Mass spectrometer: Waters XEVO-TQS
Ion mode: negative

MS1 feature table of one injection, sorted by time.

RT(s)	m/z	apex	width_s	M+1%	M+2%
723	154.990	5.2e6	103	-	-
723	325.025	4.8e6	42	-	-
723	325.089	4.3e6	53	-	-
723	196.540	3.8e6	34	-	-
723	197.180	3.7e6	119	-	-
723	154.414	3.2e6	32	-	-
723	155.246	3.1e6	79	-	-
723	397.042	2.8e6	16	-	-
723	156.463	2.3e6	32	-	-
723	180.983	1.4e6	13	-	-
726	155.118	5.5e6	92	-	-
726	156.847	5.0e6	18	-	-
726	156.911	4.4e6	148	-	-
726	154.478	3.6e6	119	-	-
726	156.591	3.4e6	161	-	-
726	177.142	3.2e6	37	-	-
726	221.060	3.1e6	82	-	-
726	118.497	2.9e6	26	-	-
726	278.997	2.6e6	79	-	-
726	256.783	2.2e6	37	-	-
726	205.183	1.7e6	24	-	-
728	95.192	8.8e6	111	-	-
728	154.606	5.0e6	103	-	-
728	478.851	4.7e6	34	-	-
728	198.845	3.6e6	11	-	-
728	268.754	2.7e6	21	-	-
728	339.301	2.6e6	82	-	-
728	339.109	2.6e6	92	-	-
728	498.311	2.4e6	47	-	-
728	198.909	2.1e6	63	-	-
728	233.031	2.0e6	18	-	-
728	480.579	1.8e6	24	-	-
731	77.137	7.4e6	82	-	-
731	118.945	6.3e6	97	-	-
731	310.941	4.2e6	100	-	-
731	311.070	3.7e6	140	-	-
731	310.749	3.7e6	116	-	-
731	478.979	3.6e6	21	-	-
731	311.133	3.6e6	63	-	-
731	283.926	3.4e6	105	-	-
731	477.635	3.2e6	171	-	-
731	199.037	2.9e6	24	-	-
731	198.973	2.8e6	21	-	-
731	310.813	2.8e6	103	-	-
731	198.717	2.1e6	29	-	-
731	297.114	2.1e6	24	-	-
731	204.799	2.0e6	24	-	-
731	253.133	1.8e6	26	-	-
734	95.256	7.9e6	100	-	-
734	95.320	4.7e6	58	-	-
734	196.668	4.7e6	95	-	-
734	325.217	4.5e6	95	-	-
734	265.105	4.3e6	113	-	-
734	196.604	3.8e6	108	-	-
734	196.476	3.4e6	95	-	-
734	338.597	2.8e6	26	-	-
734	498.567	2.8e6	61	-	-
734	227.078	1.8e6	45	-	-
736	94.616	1.0e7	121	-	-
736	172.852	9.0e6	55	-	-
736	173.044	8.2e6	103	-	-
736	119.073	6.0e6	100	-	-
736	196.732	4.8e6	47	-	-
736	173.236	4.4e6	140	-	-
736	265.233	3.7e6	32	-	-
736	176.950	3.6e6	55	-	-
736	324.897	3.4e6	177	-	-
736	311.390	2.7e6	69	-	-
736	221.124	2.4e6	32	-	-
736	197.308	2.3e6	24	-	-
736	252.941	2.2e6	21	-	-
739	94.680	1.0e7	113	-	-
739	196.796	5.2e6	45	-	-
739	292.889	3.5e6	29	-	-
739	325.345	3.5e6	155	-	-
739	339.493	3.1e6	26	-	-
739	338.725	3.0e6	32	-	-
739	293.273	2.8e6	105	-	-
739	420.855	2.7e6	108	-	-
739	292.761	2.4e6	13	-	-
739	284.502	2.4e6	111	-	-
739	632.156	2.1e6	18	-	-
742	324.961	4.2e6	61	-	-
742	292.953	3.6e6	42	-	-
742	157.295	3.5e6	29	-	-
742	136.104	3.2e6	163	-	-
742	284.182	3.1e6	84	-	-
742	325.409	2.9e6	108	-	-
742	324.641	2.8e6	71	-	-
742	266.897	2.3e6	58	-	-
742	293.145	2.2e6	24	-	-
742	311.454	2.2e6	50	-	-
742	480.259	2.1e6	21	-	-
742	179.575	1.9e6	13	-	-
744	76.817	6.5e6	121	-	-
744	118.753	5.3e6	97	-	-
744	196.924	4.8e6	76	-	-
744	157.167	3.9e6	179	-	-
744	135.975	3.8e6	34	-	-
744	157.231	3.6e6	132	-	-
744	135.911	3.5e6	37	-	-
744	281.109	2.4e6	26	-	-
744	233.096	2.3e6	37	-	-
744	262.864	2.0e6	16	-	-
744	296.666	1.8e6	24	-	-
744	256.847	1.7e6	32	-	-
747	310.557	3.5e6	21	-	-
747	135.655	3.2e6	145	-	-
747	232.903	3.0e6	63	-	-
747	292.633	2.7e6	47	-	-
747	252.877	2.6e6	42	-	-
747	339.365	2.5e6	103	-	-
747	339.429	2.4e6	18	-	-
747	256.975	2.3e6	32	-	-
747	451.774	2.0e6	13	-	-
749	76.753	8.7e6	82	-	-
749	172.724	7.1e6	132	-	-
749	172.468	5.7e6	58	-	-
749	265.361	3.3e6	82	-	-
749	498.823	3.2e6	126	-	-
749	338.789	3.0e6	11	-	-
749	296.730	2.7e6	55	-	-
749	204.991	2.3e6	34	-	-
749	136.232	2.1e6	32	-	-
752	172.788	9.1e6	53	-	-
752	172.980	8.6e6	63	-	-
752	172.596	7.8e6	90	-	-
752	76.497	5.5e6	92	-	-
752	156.719	4.7e6	119	-	-
752	324.833	3.8e6	84	-	-
752	283.926	3.2e6	45	-	-
752	499.015	2.9e6	58	-	-
752	241.098	2.4e6	61	-	-
752	396.914	2.1e6	21	-	-
752	278.869	1.8e6	21	-	-
755	255.758	4.0e6	71	-	-
755	135.719	3.8e6	97	-	-
755	420.663	2.8e6	145	-	-
755	177.078	2.8e6	55	-	-
755	339.045	2.6e6	58	-	-
755	293.209	2.6e6	34	-	-
755	204.863	2.2e6	63	-	-
755	220.804	1.9e6	26	-	-
757	154.926	5.7e6	82	-	-
757	119.137	5.4e6	150	-	-
757	196.988	5.3e6	69	-	-
757	154.670	5.2e6	100	-	-
757	155.182	5.2e6	66	-	-
757	196.860	4.8e6	108	-	-
757	311.326	3.4e6	66	-	-
757	265.041	3.4e6	182	-	-
757	282.582	3.3e6	113	-	-
757	324.769	3.1e6	121	-	-
757	177.014	2.9e6	71	-	-
757	253.069	2.7e6	50	-	-
757	632.476	2.3e6	13	-	-
760	118.689	5.6e6	105	-	-
760	118.625	4.4e6	119	-	-
760	339.173	3.2e6	105	-	-
760	204.671	2.6e6	21	-	-
760	452.094	2.4e6	148	-	-
760	421.047	2.3e6	50	-	-
760	269.074	2.0e6	32	-	-
760	174.901	2.0e6	29	-	-
763	154.862	5.9e6	90	-	-
763	94.424	4.9e6	21	-	-
763	265.169	3.6e6	132	-	-
763	135.783	3.6e6	113	-	-
763	135.591	3.4e6	55	-	-
763	292.761	2.8e6	84	-	-
763	135.527	2.7e6	24	-	-
763	293.017	2.7e6	69	-	-
763	199.101	2.1e6	21	-	-
763	276.948	2.1e6	26	-	-
763	199.165	2.0e6	24	-	-
765	339.237	3.1e6	76	-	-
765	174.837	2.6e6	21	-	-
765	421.304	2.2e6	16	-	-
765	280.981	2.2e6	18	-	-
765	241.162	1.8e6	26	-	-
768	232.775	3.2e6	82	-	-
768	180.343	2.7e6	32	-	-
768	420.727	2.7e6	148	-	-
768	256.655	2.5e6	37	-	-
768	452.862	2.1e6	21	-	-
771	255.950	4.3e6	21	-	-
771	264.785	4.2e6	108	-	-
771	179.831	3.3e6	171	-	-
771	176.694	3.0e6	66	-	-
771	135.847	2.9e6	145	-	-
771	198.909	2.8e6	55	-	-
771	220.868	2.6e6	61	-	-
771	498.439	2.2e6	37	-	-
771	398.899	2.0e6	16	-	-
773	172.532	6.5e6	82	-	-
773	118.561	3.9e6	108	-	-
773	265.297	3.4e6	58	-	-
773	197.244	3.2e6	140	-	-
773	253.005	2.8e6	53	-	-
773	198.781	2.7e6	124	-	-
